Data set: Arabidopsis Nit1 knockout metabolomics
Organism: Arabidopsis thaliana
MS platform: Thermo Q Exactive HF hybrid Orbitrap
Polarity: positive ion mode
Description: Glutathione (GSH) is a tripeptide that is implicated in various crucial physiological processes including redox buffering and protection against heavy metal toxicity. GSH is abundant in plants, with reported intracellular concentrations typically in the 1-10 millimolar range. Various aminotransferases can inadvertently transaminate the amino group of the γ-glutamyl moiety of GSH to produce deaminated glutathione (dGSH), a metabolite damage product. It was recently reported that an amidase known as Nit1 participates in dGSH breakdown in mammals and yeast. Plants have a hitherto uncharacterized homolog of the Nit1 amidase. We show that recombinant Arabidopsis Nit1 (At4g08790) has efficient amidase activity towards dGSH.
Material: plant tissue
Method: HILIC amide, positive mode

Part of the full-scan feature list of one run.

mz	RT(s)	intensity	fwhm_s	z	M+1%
413.103	385	5.4e6	9	1	13
358.150	385	5.2e6	4	1	20
218.046	385	2.9e6	14	1	11
150.113	385	2.3e6	4	1	4
207.069	385	1.4e6	3	-	-
102.128	385	1.4e6	10	-	-
194.154	385	1.2e6	32	1	19
502.171	385	2.1e6	2	1	28
385.107	385	2.1e6	3	-	-
611.161	386	4.7e6	4	1	29
76.076	386	4.1e6	2	-	-
255.112	386	2.9e6	8	-	-
492.208	386	1.3e6	3	1	28
350.087	386	1.2e6	2	1	17
156.113	386	1.0e6	16	-	-
88.076	386	8.8e6	2	-	-
340.161	386	3.7e6	3	1	12
104.107	386	1.8e6	5	-	-
548.192	386	1.1e6	2	1	21
76.076	387	4.7e6	4	1	3
231.171	388	1.7e6	4	1	12
243.118	388	1.2e6	14	1	12
116.071	388	1.1e6	4	-	-
88.076	388	8.6e6	2	-	-
443.160	388	3.4e6	3	1	23
333.156	388	1.6e6	3	1	17
190.108	388	1.0e6	10	1	13
660.153	389	2.3e6	3	1	30
197.173	389	1.9e6	34	-	-
144.982	389	9.9e5	13	-	-
359.218	390	1.3e6	3	1	21
255.158	390	9.8e5	3	-	-
288.108	391	4.3e6	3	1	12
483.165	391	2.1e6	2	1	18
302.149	391	2.0e6	4	2	37
177.106	391	1.7e6	4	1	7
490.229	391	1.5e6	3	1	23
102.128	391	1.3e6	20	-	-
480.169	391	1.2e6	3	1	25
88.076	391	8.6e6	7	-	-
146.064	391	4.6e6	15	-	-
146.165	391	3.7e6	4	1	7
160.133	391	3.5e6	5	1	8
74.097	391	2.5e6	15	1	6
212.103	391	1.1e6	5	-	-
130.098	392	1.7e6	5	1	7
358.207	392	1.7e6	3	1	13
181.053	393	2.5e6	4	1	7
391.091	393	2.1e6	2	1	17
375.117	393	1.0e6	2	-	-
245.059	393	9.9e5	4	-	-
442.219	393	7.5e6	2	1	20
285.148	393	6.4e6	2	-	-
330.176	393	3.6e6	2	1	14
397.172	393	2.4e6	2	-	-
411.188	393	2.2e6	2	-	-
438.197	393	1.6e6	2	-	-
88.282	393	1.4e6	2	-	-
249.087	393	1.3e6	3	1	18
464.168	393	1.3e6	3	1	23
382.161	393	1.2e6	2	-	-
175.039	393	1.1e6	2	-	-
151.097	393	1.1e6	2	-	-
486.237	393	1.1e6	2	-	-
147.044	393	9.9e5	2	-	-
441.179	393	4.1e6	2	1	18
193.126	393	1.9e6	2	-	-
129.066	393	1.5e6	2	-	-
196.056	393	1.5e6	8	-	-
73.065	394	2.1e6	2	-	-
381.140	394	6.3e6	2	1	18
96.081	394	6.1e6	2	1	4
184.116	394	6.0e6	2	1	9
138.128	394	3.8e6	2	1	8
185.123	394	3.8e6	2	1	12
136.112	394	3.0e6	2	1	12
103.538	394	2.6e6	2	-	-
539.177	394	2.2e6	3	1	22
118.065	394	1.9e6	4	-	-
700.282	394	1.6e6	3	1	45
103.540	394	1.6e6	2	-	-
63.026	394	1.5e6	2	-	-
170.100	394	1.3e6	2	-	-
63.027	394	1.1e6	2	-	-
110.097	394	1.1e6	2	-	-
356.145	394	1.0e6	3	-	-
134.096	394	1.0e6	3	-	-
234.098	395	4.4e6	3	1	9
118.086	395	3.4e6	9	-	-
180.069	395	1.2e6	2	-	-
159.113	395	1.1e6	2	-	-
202.126	396	7.2e6	12	-	-
358.150	396	4.4e6	4	1	16
179.107	396	2.9e6	3	1	9
163.112	396	1.1e6	4	-	-
339.119	397	8.8e6	3	1	18
443.298	397	4.7e6	2	1	22
402.140	397	1.1e6	3	1	30
441.103	398	4.7e6	2	1	20
524.177	398	3.6e6	4	1	30
118.086	398	2.5e6	1	-	-
355.118	398	2.3e6	3	1	17
256.139	398	1.7e6	4	1	8
369.108	398	1.3e6	3	1	26
490.192	398	1.2e6	3	1	20
222.043	398	1.2e6	2	-	-
235.111	398	2.2e6	3	-	-
198.087	398	1.1e6	4	-	-
251.106	398	1.0e6	3	-	-
216.086	398	4.7e6	35	1	10
158.027	398	4.1e6	6	1	6
141.000	398	1.8e6	21	-	-
210.061	399	1.3e6	2	-	-
232.120	399	1.1e6	22	-	-
183.029	399	1.1e6	2	-	-
146.060	399	8.0e6	2	1	9
145.109	399	6.7e6	3	1	4
176.074	399	6.4e6	2	1	8
352.161	399	5.5e6	2	-	-
191.085	399	4.5e6	2	1	9
74.097	399	4.0e6	4	-	-
199.063	399	3.3e6	2	-	-
240.072	399	3.1e6	2	-	-
161.063	399	2.6e6	2	-	-
362.109	399	2.4e6	2	-	-
148.079	399	2.3e6	2	-	-
185.045	399	2.2e6	2	-	-
305.087	399	2.0e6	3	1	9
303.145	399	1.8e6	2	1	17
160.061	399	1.8e6	2	-	-
170.118	399	1.7e6	3	-	-
111.092	399	1.5e6	10	-	-
130.086	399	1.5e6	3	-	-
104.107	399	1.4e6	6	-	-
192.051	399	1.4e6	2	-	-
174.022	399	1.4e6	2	-	-
225.076	399	1.4e6	2	-	-
190.107	399	1.3e6	4	-	-
147.076	399	1.2e6	3	-	-
144.066	399	1.2e6	3	-	-
84.081	399	1.1e6	2	-	-
128.071	399	1.1e6	3	-	-
380.192	399	1.1e6	2	-	-
345.082	399	1.0e6	2	-	-
197.063	399	1.0e6	8	-	-
240.146	400	4.9e6	2	1	11
240.101	400	3.0e6	5	1	13
91.029	400	2.5e6	2	-	-
471.177	400	2.4e6	3	1	29
91.031	400	1.5e6	2	-	-
373.147	400	1.3e6	2	-	-
741.224	400	1.2e6	2	-	-
369.079	400	7.7e6	2	1	15
332.134	400	6.2e6	2	1	15
265.112	400	4.4e6	3	1	13
431.002	400	3.9e6	2	1	19
302.149	400	1.9e6	3	2	33
560.234	400	1.2e6	3	1	17
335.061	400	1.2e6	3	-	-
378.140	400	1.1e6	2	-	-
352.103	400	1.0e6	3	-	-
217.118	400	1.0e6	3	-	-
212.128	401	9.1e6	2	-	-
130.050	401	5.3e6	24	1	7
230.152	401	4.7e6	2	-	-
146.165	401	4.1e6	3	-	-
118.086	401	3.5e6	4	-	-
183.149	401	3.1e6	2	-	-
84.045	401	2.1e6	6	-	-
548.213	401	1.9e6	2	1	26
100.112	401	1.9e6	2	-	-
191.143	401	1.8e6	3	-	-
588.266	401	1.5e6	2	1	43
265.122	401	1.3e6	2	-	-
254.117	401	1.3e6	4	-	-
279.968	401	1.2e6	3	-	-
84.911	401	1.2e6	9	-	-
328.197	401	1.2e6	3	-	-
162.076	401	1.1e6	3	-	-
397.161	401	1.1e6	2	-	-
412.218	401	1.0e6	3	-	-
100.076	401	6.9e6	3	-	-
125.071	401	4.6e6	1	-	-
95.060	401	1.6e6	1	-	-
567.266	401	1.0e6	2	-	-
339.119	402	6.3e6	2	1	15
74.097	402	4.1e6	3	1	6
384.177	402	3.9e6	2	1	17
234.020	402	3.8e6	4	1	5
355.187	402	1.7e6	3	1	21
386.145	402	1.3e6	5	1	26
276.138	402	8.6e6	2	1	12
88.076	402	7.7e6	4	-	-
95.060	402	5.2e6	2	1	6
210.080	402	4.3e6	3	1	5
118.086	402	3.4e6	3	-	-
338.138	402	3.2e6	1	-	-
267.111	402	2.9e6	2	-	-
377.075	402	2.7e6	2	-	-
292.133	402	2.0e6	2	-	-
